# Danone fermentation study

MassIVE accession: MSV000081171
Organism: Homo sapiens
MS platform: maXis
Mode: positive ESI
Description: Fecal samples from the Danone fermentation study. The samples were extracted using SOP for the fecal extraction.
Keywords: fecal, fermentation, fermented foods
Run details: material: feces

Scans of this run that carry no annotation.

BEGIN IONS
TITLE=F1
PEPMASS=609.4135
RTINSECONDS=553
81.0307 53
87.0441 28
200.9511 65
226.9526 92
248.1719 31
267.1872 35
273.1906 30
302.7151 30
336.9526 26
404.9237 27
405.8527 24
427.3167 32
516.6821 32
520.7968 24
590.0563 71
590.4066 118
590.7424 24
591.0620 48
598.3503 27
606.4229 38
607.7659 28
609.4171 999
END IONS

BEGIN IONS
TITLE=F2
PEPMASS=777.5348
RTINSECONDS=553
79.0478 25
81.0313 30
87.0446 34
140.0665 25
157.1194 30
184.8868 57
216.9223 60
226.9515 67
229.1440 34
336.9395 25
352.7954 36
525.7689 33
754.5087 33
756.5095 27
773.5258 64
774.3200 26
774.5134 26
774.5514 47
775.0643 102
775.1799 36
775.5603 93
777.5408 999
END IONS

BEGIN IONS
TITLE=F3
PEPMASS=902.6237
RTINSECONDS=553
158.9628 51
184.8879 39
226.9519 215
362.9252 62
389.2791 41
430.9082 38
566.8915 33
587.5739 31
732.6502 37
873.6015 158
874.0908 90
874.6164 60
879.1002 38
880.6127 34
880.9440 42
899.2711 70
899.6156 83
899.6714 39
900.1439 38
900.2901 43
900.6625 58
902.6309 999
END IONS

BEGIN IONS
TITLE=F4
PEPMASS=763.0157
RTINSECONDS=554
81.0305 81
99.0809 104
101.0716 87
158.9726 95
184.8922 60
186.1259 72
226.9507 211
322.7194 71
352.7997 116
430.9060 83
497.3377 79
563.3737 105
710.4916 111
727.4709 89
738.8906 69
740.0059 113
744.8181 76
760.0386 132
760.5064 69
760.5513 92
761.0312 75
763.0170 999
END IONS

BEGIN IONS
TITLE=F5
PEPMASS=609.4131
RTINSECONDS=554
81.0319 17
87.0438 17
157.1209 23
175.1313 20
185.8934 17
186.1253 27
226.9501 41
244.1667 18
248.1619 18
252.8761 27
254.1728 18
256.1635 17
305.8834 16
336.9305 35
380.2481 17
429.2776 16
447.3034 20
569.7004 16
590.4037 26
590.7407 20
607.4108 17
609.4156 999
END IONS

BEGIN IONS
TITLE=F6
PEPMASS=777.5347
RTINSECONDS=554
87.0467 35
146.9892 23
226.9538 65
229.1501 24
273.1947 23
284.8102 22
293.2065 36
294.9410 42
296.1988 32
328.2372 22
362.9252 22
446.7106 42
626.4273 24
721.7650 26
745.4729 22
756.5269 30
773.6448 25
774.3844 27
774.5547 23
775.5719 36
775.6212 23
777.5390 999
END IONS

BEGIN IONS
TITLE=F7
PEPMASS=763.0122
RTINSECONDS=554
81.0313 91
158.9666 47
175.1317 41
226.8787 41
226.9510 146
252.8793 47
320.8707 41
362.9248 44
389.2531 49
409.2605 41
430.9176 38
467.2321 38
524.8425 39
563.3799 37
727.4600 41
739.5026 100
759.4720 41
760.0525 60
760.5380 43
760.9604 43
761.0341 54
763.0173 999
END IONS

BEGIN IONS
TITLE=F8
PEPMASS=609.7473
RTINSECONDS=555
117.0900 12
157.1005 9
157.1309 12
226.9466 10
244.1690 11
247.8298 27
267.1795 25
293.1997 10
302.1945 10
305.8712 17
337.1073 15
389.2513 15
524.6205 9
547.3937 9
590.0562 15
590.7737 9
608.0844 17
609.7477 999
END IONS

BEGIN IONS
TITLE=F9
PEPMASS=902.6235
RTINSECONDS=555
158.9630 21
226.9503 61
302.2083 13
430.9133 34
447.2878 12
505.3370 13
566.9135 17
621.4217 16
737.5026 13
795.5507 14
855.6092 12
872.5806 16
873.0662 14
873.6028 23
874.1059 31
880.6024 28
880.9475 15
899.1451 14
899.6188 20
900.1414 42
900.6475 50
902.6260 999
END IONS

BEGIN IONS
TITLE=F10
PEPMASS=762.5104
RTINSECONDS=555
99.0790 32
101.0731 88
157.1182 32
158.9705 43
175.1329 33
184.8904 49
226.9499 113
325.2149 60
362.9253 43
409.2637 34
438.2868 49
554.3667 33
554.3976 34
556.8609 37
739.5107 67
740.0174 71
759.1889 48
759.4921 40
760.0372 92
760.1134 31
760.5590 114
762.5142 999
END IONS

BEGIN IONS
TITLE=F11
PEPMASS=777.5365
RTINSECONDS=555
90.9817 26
99.0797 37
157.1238 31
200.9495 47
215.1597 47
226.9540 89
233.1753 26
349.9052 30
434.7250 37
439.0147 26
472.8957 30
603.4142 30
649.1353 34
698.5124 27
757.0188 30
773.5216 34
773.5673 31
773.8488 43
775.0511 108
775.2894 29
775.5586 48
777.5367 999
END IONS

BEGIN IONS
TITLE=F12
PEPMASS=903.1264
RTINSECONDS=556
99.0802 12
158.9637 15
226.9510 33
233.1721 10
362.9242 11
430.9077 10
505.3315 13
563.3901 13
587.5450 16
737.5088 10
872.5724 13
873.5898 23
874.1064 11
880.9406 10
881.2865 10
899.9513 13
900.1450 49
900.6423 42
901.1429 29
901.2005 11
901.6216 140
903.1254 999
END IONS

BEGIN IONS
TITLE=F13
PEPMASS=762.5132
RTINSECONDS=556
81.0293 66
87.0453 40
99.0775 52
101.0714 48
102.0740 54
158.9654 56
216.9209 53
226.9499 131
313.1996 40
352.7992 38
362.9324 63
487.3191 38
624.7511 37
682.4673 66
739.5074 83
740.0049 111
742.4156 40
758.8814 53
759.4869 37
760.0606 98
760.5386 99
762.5104 999
END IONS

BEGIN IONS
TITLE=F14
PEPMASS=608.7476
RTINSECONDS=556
81.0301 199
215.1472 74
226.9466 117
255.1535 72
267.1750 182
273.1865 83
389.2388 72
439.2969 77
445.2835 66
447.2886 81
467.8364 67
500.8678 77
541.8095 67
563.3879 100
585.8908 66
604.4570 74
605.3300 70
605.3781 215
608.7407 999
END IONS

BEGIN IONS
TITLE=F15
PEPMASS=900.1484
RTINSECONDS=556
90.9794 176
117.0909 182
158.9650 216
186.1264 176
216.9245 264
226.9513 999
389.2476 194
447.2978 288
503.3183 161
505.3445 316
563.3751 270
587.5453 222
588.5549 261
621.4167 307
679.4650 234
737.4995 258
841.5919 213
841.9000 201
842.2425 234
880.6078 276
880.9390 191
900.1451 480
END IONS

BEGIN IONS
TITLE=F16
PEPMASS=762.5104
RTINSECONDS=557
99.0787 37
101.0692 59
101.1007 33
226.9484 140
235.1624 36
252.8777 37
331.8932 33
352.8975 41
362.9247 42
364.2419 34
430.9289 43
438.2859 60
447.2866 31
467.3154 36
554.3686 35
621.4184 33
690.4686 43
739.5020 64
739.9909 61
760.0565 38
760.5325 77
762.5144 999
END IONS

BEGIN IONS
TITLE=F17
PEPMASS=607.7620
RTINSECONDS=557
157.1039 310
186.1224 999
200.9467 303
215.1400 417
233.1738 316
243.1619 310
273.1845 619
302.7109 341
389.2486 885
445.2771 329
447.2969 727
467.8100 310
505.3432 588
604.0933 329
604.4085 480
605.4397 303
END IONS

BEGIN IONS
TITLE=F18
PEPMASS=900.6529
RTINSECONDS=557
117.0883 259
158.9655 280
184.8882 195
226.9514 801
362.9237 219
371.2377 231
447.2877 277
505.3306 335
563.3843 280
587.5374 210
621.4243 362
679.4662 374
737.5047 411
795.5300 280
815.0358 207
853.5903 195
880.6217 271
880.9567 247
897.5969 231
898.9164 201
899.1425 268
900.6512 999
END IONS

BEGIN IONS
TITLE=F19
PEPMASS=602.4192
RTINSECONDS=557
81.0305 699
90.9728 287
117.0902 647
158.9654 421
200.9523 268
226.9521 999
227.9477 240
233.1673 259
247.8241 500
267.1769 393
267.8371 259
294.9329 310
302.2053 245
362.9280 245
389.2491 301
409.2707 287
409.7622 254
516.3581 250
545.3708 282
599.4011 865
599.7325 467
600.4078 268
END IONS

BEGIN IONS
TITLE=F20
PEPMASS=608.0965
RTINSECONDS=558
81.0299 528
117.0902 533
175.1312 481
186.1240 467
215.1452 504
226.9556 330
233.1723 565
244.1645 999
247.8224 533
267.1743 429
302.2111 471
305.8667 382
389.2494 839
409.7701 368
505.3414 495
605.3861 858
END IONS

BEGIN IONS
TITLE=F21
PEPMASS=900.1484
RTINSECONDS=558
117.0901 254
157.1207 210
226.9502 419
302.2086 205
371.2379 163
389.2516 219
430.9150 174
447.2965 183
505.3288 225
587.5543 210
621.4224 330
679.4607 281
680.4610 236
737.5004 187
795.5440 256
841.9208 357
842.2453 221
874.3851 165
880.6144 357
892.1345 194
897.6429 174
900.1365 999
END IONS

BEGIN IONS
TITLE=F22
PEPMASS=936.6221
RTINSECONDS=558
158.9658 40
226.9501 267
252.8769 39
362.9233 76
420.8807 32
430.9146 60
530.8329 38
675.0250 32
726.7236 35
728.7769 35
873.0674 37
901.6129 74
902.1249 113
902.6240 986
903.0364 64
903.1269 999
903.5054 38
903.6260 493
904.1304 219
904.6190 78
905.1175 60
933.6110 39
END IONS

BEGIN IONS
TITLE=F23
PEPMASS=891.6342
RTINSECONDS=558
99.0823 95
117.0909 115
175.1297 115
186.1228 112
215.1417 83
226.9503 191
235.1604 93
273.1832 124
302.2032 117
360.2486 83
505.3262 108
563.3773 117
796.5663 99
853.5897 80
864.5807 87
865.0956 150
887.6038 999
888.1039 773
888.6053 793
889.1077 261
889.6660 171
891.6288 73
END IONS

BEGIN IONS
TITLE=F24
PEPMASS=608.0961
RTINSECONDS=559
117.0903 567
157.1019 982
186.1231 855
197.1174 694
200.9556 728
215.1440 567
244.1665 677
247.8293 593
273.1894 643
286.8571 686
325.2216 754
331.7361 610
409.2666 754
438.2895 830
445.2779 762
447.2924 999
503.3234 584
561.3661 533
563.3717 779
605.4095 898
END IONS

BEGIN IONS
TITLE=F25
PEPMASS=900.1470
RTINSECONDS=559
87.0436 134
117.0908 382
175.1300 134
215.1520 131
226.9521 469
244.1663 129
273.1847 171
387.2385 142
447.2990 206
505.3288 170
563.3823 227
587.5448 151
621.4160 245
622.4230 143
679.4573 305
737.4976 222
795.5495 194
841.9203 197
853.5968 159
872.5704 231
891.6270 150
900.1526 999
END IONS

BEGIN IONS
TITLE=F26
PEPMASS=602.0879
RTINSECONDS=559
81.0309 139
90.9767 263
158.9622 209
186.1229 157
226.9493 552
233.1777 171
247.8355 164
267.1770 171
286.8586 166
294.9375 180
352.7995 155
362.9281 305
371.2375 189
380.2476 157
409.7731 166
430.9164 204
447.2878 144
467.3114 364
505.3525 144
599.0635 157
599.3998 999
599.7318 687
END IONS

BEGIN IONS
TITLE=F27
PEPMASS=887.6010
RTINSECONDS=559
99.0822 55
117.0897 96
158.9637 71
175.1327 75
215.1396 57
226.9500 174
233.1731 46
379.9214 45
389.2502 65
445.2771 64
447.2973 43
505.3362 82
563.3732 46
679.4597 70
737.5039 43
864.5997 52
865.0945 92
865.1768 41
865.6123 41
885.1315 61
885.6236 95
887.6000 999
END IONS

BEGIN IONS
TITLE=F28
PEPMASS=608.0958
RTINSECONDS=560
117.0913 725
175.1303 594
186.1237 547
215.1455 363
247.8301 999
255.1525 421
267.1744 526
273.1942 631
306.2024 541
331.2061 562
387.2347 415
389.2473 358
438.2851 421
447.2907 484
505.3398 846
554.3672 363
563.3810 741
605.4011 747
608.0885 410
END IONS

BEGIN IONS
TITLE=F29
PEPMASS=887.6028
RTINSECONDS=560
87.0462 51
99.0815 52
117.0902 115
186.1289 45
216.9248 57
226.9516 51
233.1712 85
244.1682 80
273.1876 52
314.2014 69
389.2545 42
505.3373 63
563.3770 53
583.8769 50
621.4202 70
737.4982 90
864.5972 107
864.6575 60
865.1080 109
865.5997 61
885.1140 58
887.5978 999
END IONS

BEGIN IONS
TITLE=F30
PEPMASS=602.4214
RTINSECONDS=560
81.0315 369
117.0922 281
158.9638 314
175.1298 323
186.1229 284
226.9508 568
228.8157 203
247.8304 468
267.1759 231
273.1911 277
302.2068 249
380.2401 353
389.2520 219
409.2673 203
438.2847 205
447.2887 187
467.3173 198
467.8151 187
505.3360 203
599.3985 999
599.7335 584
600.0700 604
END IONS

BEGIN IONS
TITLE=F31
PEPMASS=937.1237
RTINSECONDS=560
158.9624 50
184.8894 27
218.9169 28
226.9499 200
320.8663 28
362.9261 62
566.8801 41
634.8719 32
872.5802 58
873.0833 67
901.6194 59
902.1253 127
902.5465 74
902.6243 999
903.0388 47
903.1249 984
903.6299 536
904.1265 178
904.6336 52
905.1217 33
933.1100 38
935.5974 29
END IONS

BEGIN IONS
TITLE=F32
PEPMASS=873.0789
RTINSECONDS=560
87.0410 26
117.0899 15
182.1243 6
226.9511 41
258.1636 8
305.8742 7
430.9240 10
498.8948 13
820.5519 11
821.0575 7
843.5613 8
849.5786 78
850.0726 45
850.5742 28
851.0864 16
851.5775 7
870.1008 104
870.5015 6
870.6063 80
871.1032 49
871.4948 6
873.0820 999
END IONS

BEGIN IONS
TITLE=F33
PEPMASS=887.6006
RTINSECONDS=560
101.0957 44
117.0908 69
158.9672 45
175.1347 81
184.8952 45
216.9256 44
226.9489 90
244.1681 52
302.2004 67
302.2179 72
360.7558 58
389.2507 67
445.2785 70
505.3466 45
795.5656 50
835.5834 47
841.5646 55
853.5895 49
864.5828 54
865.1152 46
865.6061 63
887.6027 999
END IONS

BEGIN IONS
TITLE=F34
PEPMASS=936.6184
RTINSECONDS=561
158.9625 63
226.9502 170
430.9191 37
598.8338 35
872.5710 24
880.6134 47
901.6154 90
902.1153 57
902.5342 35
902.6255 999
902.8586 38
902.9996 35
903.1259 954
903.6273 595
904.1323 184
904.5641 24
904.6372 64
905.1428 30
932.1110 33
932.6237 29
933.7045 29
936.6202 63
END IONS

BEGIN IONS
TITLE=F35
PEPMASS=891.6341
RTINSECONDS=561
117.0892 80
158.9659 75
175.1334 98
215.1420 91
226.9516 111
233.1746 67
244.1629 84
273.1902 116
389.2498 116
505.3353 103
563.3814 130
621.4205 81
679.4579 144
737.5032 118
795.5331 67
864.5983 82
865.0923 77
887.6022 770
888.1024 999
888.6055 807
889.1067 294
889.6237 95
END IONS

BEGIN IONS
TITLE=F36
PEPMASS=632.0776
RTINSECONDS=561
90.9758 154
158.9630 139
226.9516 668
294.9345 55
307.9526 51
324.9932 42
362.9289 88
390.9249 46
430.9235 79
555.2244 46
609.0845 95
609.3212 53
609.4107 999
609.7494 968
610.0316 53
610.0864 680
610.4173 288
610.7464 119
628.7587 50
629.0998 88
629.4255 153
629.7333 40
END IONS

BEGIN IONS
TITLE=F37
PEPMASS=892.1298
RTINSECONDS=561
117.0910 285
175.1322 131
215.1431 148
216.9198 92
226.9514 259
233.1761 92
244.1666 116
273.1882 135
302.2064 132
331.2253 128
389.2502 108
505.3399 102
563.3724 103
621.4266 113
679.4667 136
737.4968 137
865.0922 104
887.6010 283
888.1028 999
888.6060 839
889.1053 303
889.6138 126
END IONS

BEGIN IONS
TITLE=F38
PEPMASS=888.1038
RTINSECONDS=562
158.9626 116
186.1240 90
206.1357 65
226.9487 136
233.1728 58
273.1900 71
302.2075 59
331.2374 87
389.2415 58
505.3364 69
563.3621 52
583.8729 46
621.4175 56
679.4568 68
737.4921 77
795.5328 80
846.5572 46
864.5859 63
865.6007 70
885.6154 58
886.1036 70
888.1021 999
END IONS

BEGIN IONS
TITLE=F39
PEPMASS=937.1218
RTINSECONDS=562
158.9619 59
226.9531 106
294.9381 52
362.9275 33
430.9128 33
566.9027 23
609.7437 27
634.8713 27
880.2646 41
885.3387 27
901.6127 61
902.0997 57
902.4465 24
902.6235 999
902.7467 23
902.9380 28
903.1289 778
903.4426 24
903.6270 674
904.1306 233
904.6212 35
937.1255 48
END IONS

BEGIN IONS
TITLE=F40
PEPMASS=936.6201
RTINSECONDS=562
117.0947 35
158.9651 31
226.9491 107
430.9121 47
634.8749 46
872.5876 34
880.6136 43
901.6105 55
902.1093 37
902.5256 54
902.6219 999
903.0223 51
903.1248 975
903.6271 459
904.1282 234
904.6281 60
905.1174 34
914.1069 40
932.1407 67
932.6445 64
933.1234 35
936.6077 54
END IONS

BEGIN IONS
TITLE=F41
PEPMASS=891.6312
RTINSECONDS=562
90.9762 77
117.0910 129
175.1324 122
226.9517 178
233.1789 82
244.1676 161
273.1882 95
284.8140 70
389.2578 74
447.2924 84
505.3341 89
563.3718 102
621.4196 104
679.4617 100
737.5036 98
853.5817 79
864.5862 114
887.6016 935
888.0087 79
888.1019 999
888.6013 615
889.1016 262
END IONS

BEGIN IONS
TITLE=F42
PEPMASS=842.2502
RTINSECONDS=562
186.1220 41
226.9517 188
362.9304 70
438.7661 32
467.2851 32
566.8848 35
702.8563 44
797.5712 35
807.0625 37
815.0435 35
821.5631 49
835.5814 33
838.1794 39
838.5326 33
839.5537 33
839.9348 74
840.2422 55
840.2758 58
840.4698 37
840.5930 69
840.6711 42
842.2504 999
END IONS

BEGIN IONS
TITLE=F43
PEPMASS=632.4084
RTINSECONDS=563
90.9759 63
158.9647 203
226.9500 587
290.9604 53
362.9247 157
367.1365 50
410.7823 59
427.8211 56
430.9081 163
609.0789 71
609.4139 999
609.4995 53
609.7446 917
609.9859 79
610.0734 581
610.4214 247
610.7520 181
628.7589 308
629.1102 57
629.4354 275
629.7846 77
630.0974 75
END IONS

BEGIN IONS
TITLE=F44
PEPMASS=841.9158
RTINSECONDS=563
158.9638 26
226.9536 162
372.0538 29
389.2668 35
404.9265 22
422.0484 25
430.9148 27
447.2861 29
496.3276 32
496.8441 24
702.8717 28
719.5004 32
758.0316 27
795.5456 44
796.5442 24
807.0742 29
822.2338 24
822.5477 41
838.0474 31
839.9355 93
840.2646 106
841.9166 999
END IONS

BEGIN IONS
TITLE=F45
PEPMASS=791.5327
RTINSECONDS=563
158.9633 73
184.8884 67
216.9205 59
226.9525 181
243.9458 49
320.8653 67
362.9211 65
490.9343 61
552.8824 53
559.3521 50
689.4394 49
739.5163 80
756.9855 74
764.8707 193
765.1865 137
768.5348 102
783.5106 49
787.5450 62
788.8940 55
789.0565 115
789.5592 120
791.5385 999
END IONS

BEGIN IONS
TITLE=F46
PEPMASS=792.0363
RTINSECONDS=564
158.9630 94
216.9060 43
216.9278 74
226.9508 88
284.8203 63
320.8740 44
366.2549 53
420.8883 84
490.8953 43
739.7946 47
740.0103 70
747.5016 76
765.1950 74
768.5282 107
769.0323 43
779.5443 42
788.5452 62
788.8923 47
789.0532 63
789.5573 148
790.0532 49
792.0304 999
END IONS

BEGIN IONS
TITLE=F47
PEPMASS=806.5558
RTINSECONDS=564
158.9656 166
216.9147 81
226.9532 339
362.9258 68
363.9319 72
498.9050 90
638.9020 71
701.4639 56
731.2893 62
756.4813 61
764.1963 86
764.8687 78
783.2006 99
783.5415 107
792.3267 68
802.5700 72
802.6118 78
802.8701 84
803.6132 74
804.0886 78
804.5768 89
806.5594 999
END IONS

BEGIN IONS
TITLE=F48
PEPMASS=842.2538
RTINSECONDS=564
158.9672 55
200.9525 35
226.9511 194
325.2224 44
362.9297 76
430.9137 42
561.3608 32
566.8942 76
583.9097 33
737.5094 52
757.0014 41
783.8861 39
806.5698 58
807.5632 40
815.0543 44
820.5593 34
834.5891 31
839.5809 53
839.9316 38
840.2894 46
840.5989 47
842.2515 999
END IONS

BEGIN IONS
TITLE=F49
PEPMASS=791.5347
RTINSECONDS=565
158.9619 25
216.9243 54
218.9169 24
226.9490 88
293.2002 33
420.8867 28
453.8459 26
488.8825 38
624.8503 28
747.5012 45
757.0013 33
764.5275 26
764.8652 74
765.1974 38
768.5388 97
769.0451 75
787.5220 29
787.5591 29
788.8804 24
789.0587 41
789.5544 73
791.5356 999
END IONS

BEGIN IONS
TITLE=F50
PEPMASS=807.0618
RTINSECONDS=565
157.1213 40
158.9647 104
200.9538 57
226.9485 208
265.9623 38
266.1439 40
338.1205 43
362.9283 71
404.9103 37
552.8290 41
622.1822 41
638.0222 38
764.5181 42
782.8530 118
783.1866 66
783.5190 76
784.1951 43
785.5048 38
802.8763 72
805.5354 72
805.5546 92
807.0557 999
END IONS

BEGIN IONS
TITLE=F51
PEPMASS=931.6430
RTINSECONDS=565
158.9629 41
226.9499 200
362.9317 34
430.9265 49
456.8401 36
530.8420 30
841.9188 43
880.5937 50
901.6068 44
902.0477 30
902.1442 36
902.6245 212
903.0634 45
903.1258 174
903.6276 113
907.6177 32
927.5853 36
928.6591 38
929.1605 41
929.6270 47
929.7027 79
931.6465 999
END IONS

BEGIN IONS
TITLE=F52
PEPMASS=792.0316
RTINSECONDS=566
90.9773 55
184.8911 46
216.9228 92
226.9485 89
284.8154 39
337.1027 49
399.2567 38
420.8898 46
720.6497 49
748.4955 38
756.4890 55
765.1814 60
765.5270 46
768.5221 91
769.0320 81
769.5246 55
786.6616 41
789.0565 37
789.5528 113
789.6174 39
790.0458 37
792.0349 999
END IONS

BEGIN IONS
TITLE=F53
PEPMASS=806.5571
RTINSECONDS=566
90.9748 28
158.9695 33
160.1862 32
226.9508 184
362.9238 33
430.9068 76
498.9011 31
634.8656 23
660.8060 25
764.2038 31
764.8580 25
782.8541 45
783.1959 31
783.5200 58
785.5010 24
785.5365 33
786.0173 34
802.5417 47
802.8820 36
803.5276 25
804.0698 31
806.5538 999
END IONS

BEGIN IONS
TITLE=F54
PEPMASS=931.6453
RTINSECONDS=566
90.9732 25
158.9644 29
216.9214 55
226.9511 86
244.1840 24
554.3945 26
587.5516 29
850.1016 20
880.6006 18
892.8449 21
893.5789 19
894.6250 18
901.5916 57
902.0924 56
902.6094 138
903.1288 84
903.6222 26
904.1453 21
927.6009 24
929.1521 32
929.6656 37
931.6430 999
END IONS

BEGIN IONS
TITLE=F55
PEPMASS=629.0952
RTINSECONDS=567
90.9782 38
101.0947 19
117.0940 28
157.1008 16
186.1266 17
226.9511 111
267.1735 16
603.4097 14
609.0779 20
609.4155 59
609.6462 14
609.7537 22
610.0781 17
610.9155 13
621.4523 13
627.4363 26
627.4826 14
629.0963 999
END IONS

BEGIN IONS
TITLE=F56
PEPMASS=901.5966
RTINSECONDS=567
81.0308 19
117.0899 33
226.9493 79
362.9218 39
420.8757 20
498.8938 24
563.3757 22
849.5729 29
850.0801 19
856.5935 36
873.0798 32
878.6000 71
879.0967 46
879.6144 36
880.6193 47
880.9501 23
898.6089 26
899.1396 60
899.2844 46
899.6148 89
899.6796 41
901.6022 999
END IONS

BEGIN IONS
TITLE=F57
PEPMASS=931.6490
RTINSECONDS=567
117.0905 21
184.8897 19
226.9487 42
294.9451 18
362.9294 40
371.2507 20
389.2532 20
528.8485 16
726.8155 17
861.3305 15
879.0963 19
901.6000 120
902.0977 69
902.6094 48
903.1426 32
903.6500 26
907.5859 17
928.5940 27
928.6538 16
929.1656 34
929.6266 27
931.6439 999
END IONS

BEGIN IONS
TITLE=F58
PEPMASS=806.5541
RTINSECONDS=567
87.0445 43
90.9776 44
158.9631 186
200.9471 72
226.9495 304
234.1923 41
362.9313 50
430.9173 44
498.9081 51
634.8943 43
782.8646 117
783.2000 82
783.5541 45
783.8718 48
784.2005 65
802.6171 84
802.8820 63
803.1996 44
803.6100 56
803.9000 45
804.5665 112
806.5579 999
END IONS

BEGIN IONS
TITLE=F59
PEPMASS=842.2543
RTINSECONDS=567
99.0809 27
186.1249 31
200.9561 32
226.9538 114
265.9695 31
305.8752 39
362.9224 47
383.2601 29
496.3244 30
566.8779 46
634.8787 48
782.8454 33
783.5350 36
806.5649 60
807.0590 70
808.7542 27
838.9265 38
839.5894 48
839.9406 74
840.2573 82
840.5869 71
842.2526 999
END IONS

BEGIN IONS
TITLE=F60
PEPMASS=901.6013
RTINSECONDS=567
87.0452 17
158.9610 11
226.9504 59
362.9250 11
430.9247 11
498.8997 14
841.5947 12
841.9261 27
842.2604 11
849.5751 10
856.1039 10
878.5970 47
879.1015 76
879.6052 27
880.2955 14
880.6103 30
881.2931 13
898.2977 16
899.1320 61
899.2790 26
899.6188 73
901.6023 999
END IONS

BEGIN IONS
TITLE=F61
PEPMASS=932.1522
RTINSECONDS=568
158.9648 12
226.9524 66
302.2042 12
362.9289 16
420.8871 12
587.5480 13
679.4630 21
901.6014 72
902.1048 68
902.6040 44
903.1163 38
903.6449 18
909.1241 12
928.1720 21
929.1720 43
929.2199 17
929.6307 19
929.6756 15
930.1705 23
930.5458 22
930.6407 199
932.1506 999
END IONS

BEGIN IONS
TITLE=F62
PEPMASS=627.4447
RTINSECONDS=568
158.9650 255
218.9266 177
226.9505 999
247.1605 194
267.1817 269
337.1114 173
352.7968 224
389.2543 265
430.9331 187
438.7916 173
467.3141 200
496.3374 190
603.3979 160
609.4260 180
620.6487 173
625.3275 289
625.4344 173
625.9272 160
END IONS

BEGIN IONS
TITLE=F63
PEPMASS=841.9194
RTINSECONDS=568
158.9681 28
200.9533 30
226.9515 138
362.9240 47
430.9193 40
467.8251 23
496.3288 36
566.8933 47
634.9010 24
640.4241 25
756.5047 27
783.5137 23
783.8685 41
799.0383 21
806.5681 30
807.0667 41
820.5557 22
834.6069 31
839.5703 31
839.9373 82
840.2582 78
841.9200 999
END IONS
